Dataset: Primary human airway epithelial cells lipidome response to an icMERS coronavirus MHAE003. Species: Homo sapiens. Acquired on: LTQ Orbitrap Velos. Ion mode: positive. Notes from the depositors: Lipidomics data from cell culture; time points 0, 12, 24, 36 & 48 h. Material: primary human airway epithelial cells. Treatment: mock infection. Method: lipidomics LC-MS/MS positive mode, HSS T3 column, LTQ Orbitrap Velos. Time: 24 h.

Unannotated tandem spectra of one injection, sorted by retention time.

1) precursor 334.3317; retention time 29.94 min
Large [> 30 %]:
184.221 / 278.196 / 318.325
Medium [10–30 %]:
142.084 / 163.140 / 266.281 / 292.176 / 306.328

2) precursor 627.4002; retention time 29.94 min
Large [> 30 %]:
227.200 / 228.204
Medium [10–30 %]:
255.231
Small [≤ 10 %]:
95.085 / 133.086 / 199.168 / 230.855 / 264.267 / 274.727 / 394.855

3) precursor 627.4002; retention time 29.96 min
Large [> 30 %]:
227.276 / 569.549 / 609.101 / 609.753 / 610.634
Medium [10–30 %]:
539.678 / 567.342 / 568.367 / 571.487 / 618.691

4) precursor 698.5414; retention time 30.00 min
Large [> 30 %]:
311.361 / 681.718
Medium [10–30 %]:
680.857
Small [≤ 10 %]:
312.067 / 600.774 / 611.580 / 638.777

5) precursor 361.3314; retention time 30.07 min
Large [> 30 %]:
119.128 / 137.125
Medium [10–30 %]:
89.113 / 101.088 / 287.334 / 305.259
Small [≤ 10 %]:
319.358

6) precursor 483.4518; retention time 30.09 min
Large [> 30 %]:
465.534 / 466.519
Medium [10–30 %]:
227.192 / 255.256 / 423.450 / 427.436 / 437.412
Small [≤ 10 %]:
399.414 / 409.478 / 447.651

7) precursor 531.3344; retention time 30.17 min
Large [> 30 %]:
475.260
Medium [10–30 %]:
309.161 / 418.291 / 441.254
Small [≤ 10 %]:
109.101 / 301.910 / 348.089 / 391.336 / 419.202 / 463.320

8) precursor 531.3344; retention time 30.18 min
Large [> 30 %]:
475.481
Medium [10–30 %]:
513.665
Small [≤ 10 %]:
401.477 / 418.470 / 446.660 / 474.556 / 476.455 / 495.746 / 512.942 / 514.665

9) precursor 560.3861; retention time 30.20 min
Large [> 30 %]:
473.532 / 541.617 / 542.624 / 543.588
Medium [10–30 %]:
497.417 / 500.597 / 515.586 / 516.557 / 525.650
Small [≤ 10 %]:
502.517

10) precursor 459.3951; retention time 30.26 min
Large [> 30 %]:
403.400 / 441.529 / 442.458
Medium [10–30 %]:
291.260 / 333.388
Small [≤ 10 %]:
332.361 / 374.330 / 399.491 / 401.373 / 417.447

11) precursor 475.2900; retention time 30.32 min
Large [> 30 %]:
362.160 / 363.162 / 419.226
Medium [10–30 %]:
418.222
Small [≤ 10 %]:
306.097 / 307.098 / 361.156 / 363.249 / 417.370 / 475.286

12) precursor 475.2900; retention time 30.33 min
Large [> 30 %]:
418.419 / 419.405
Medium [10–30 %]:
417.433
Small [≤ 10 %]:
457.554 / 458.508

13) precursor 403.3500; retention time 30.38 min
Large [> 30 %]:
385.337 / 403.349
Small [≤ 10 %]:
90.889 / 106.912 / 149.060 / 235.153 / 345.119 / 361.155 / 367.329 / 368.413

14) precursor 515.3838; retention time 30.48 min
Large [> 30 %]:
459.561 / 497.548 / 498.455
Medium [10–30 %]:
389.467 / 430.396 / 441.454 / 452.711 / 455.422 / 457.488 / 496.786

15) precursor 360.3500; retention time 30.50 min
Large [> 30 %]:
115.130 / 305.247
Medium [10–30 %]:
319.371 / 342.406
Small [≤ 10 %]:
255.290 / 263.187 / 307.174 / 315.362 / 343.269

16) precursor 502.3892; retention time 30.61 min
Large [> 30 %]:
457.442 / 484.541 / 485.490
Medium [10–30 %]:
331.302 / 445.417 / 446.414 / 483.691
Small [≤ 10 %]:
438.867 / 442.434 / 467.569

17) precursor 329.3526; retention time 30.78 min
Large [> 30 %]:
273.112 / 301.329 / 311.314
Medium [10–30 %]:
98.984 / 195.036 / 217.049 / 283.319 / 299.314 / 311.164
Small [≤ 10 %]:
97.101

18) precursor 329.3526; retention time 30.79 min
Large [> 30 %]:
273.188 / 311.374
Medium [10–30 %]:
253.065 / 312.286
Small [≤ 10 %]:
217.175 / 245.281 / 251.154 / 274.132 / 283.348

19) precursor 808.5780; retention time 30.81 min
Large [> 30 %]:
199.251 / 791.810
Medium [10–30 %]:
749.757 / 791.162
Small [≤ 10 %]:
459.447 / 487.497

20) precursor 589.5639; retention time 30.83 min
Large [> 30 %]:
477.561 / 502.690 / 571.665
Medium [10–30 %]:
503.803 / 515.599 / 529.650 / 531.683 / 532.694 / 545.830 / 572.687

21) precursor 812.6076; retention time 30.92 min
Large [> 30 %]:
199.179 / 227.249
Medium [10–30 %]:
795.785
Small [≤ 10 %]:
208.039 / 331.320 / 359.279 / 605.792 / 627.691 / 725.717 / 794.665

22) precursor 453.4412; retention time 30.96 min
Large [> 30 %]:
435.449 / 436.419
Medium [10–30 %]:
233.153 / 397.438
Small [≤ 10 %]:
191.071 / 365.430 / 369.370 / 411.444 / 417.473 / 425.475

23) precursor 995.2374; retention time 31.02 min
Large [> 30 %]:
909.982 / 910.744 / 978.103
Medium [10–30 %]:
788.288 / 853.804 / 857.829 / 908.726 / 917.738 / 934.254 / 976.867

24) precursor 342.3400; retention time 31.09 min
Large [> 30 %]:
282.316 / 300.326 / 324.326 / 342.337
Small [≤ 10 %]:
97.102 / 118.086 / 182.191 / 298.310

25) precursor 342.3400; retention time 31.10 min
Large [> 30 %]:
296.761 / 301.277 / 314.352
Medium [10–30 %]:
182.226 / 256.152 / 257.121 / 295.282 / 299.362 / 315.213 / 326.267

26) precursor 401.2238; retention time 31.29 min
Large [> 30 %]:
345.289
Medium [10–30 %]:
346.029
Small [≤ 10 %]:
221.136 / 275.332 / 289.289 / 384.411

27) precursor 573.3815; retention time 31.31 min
Large [> 30 %]:
461.557 / 555.672
Medium [10–30 %]:
488.473 / 515.462 / 517.549 / 528.944 / 537.555 / 554.466 / 556.629 / 564.406

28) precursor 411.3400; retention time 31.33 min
Large [> 30 %]:
355.437
Medium [10–30 %]:
155.201 / 156.122 / 287.252
Small [≤ 10 %]:
123.162 / 217.176 / 310.691 / 312.919 / 369.415 / 394.424

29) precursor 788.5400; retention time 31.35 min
Large [> 30 %]:
603.680
Medium [10–30 %]:
184.072 / 754.780 / 770.770
Small [≤ 10 %]:
752.827 / 771.865

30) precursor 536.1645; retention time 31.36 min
Large [> 30 %]:
149.045 / 281.051 / 299.061 / 415.036
Medium [10–30 %]:
167.055 / 344.976 / 359.028
Small [≤ 10 %]:
221.084 / 223.063 / 239.095
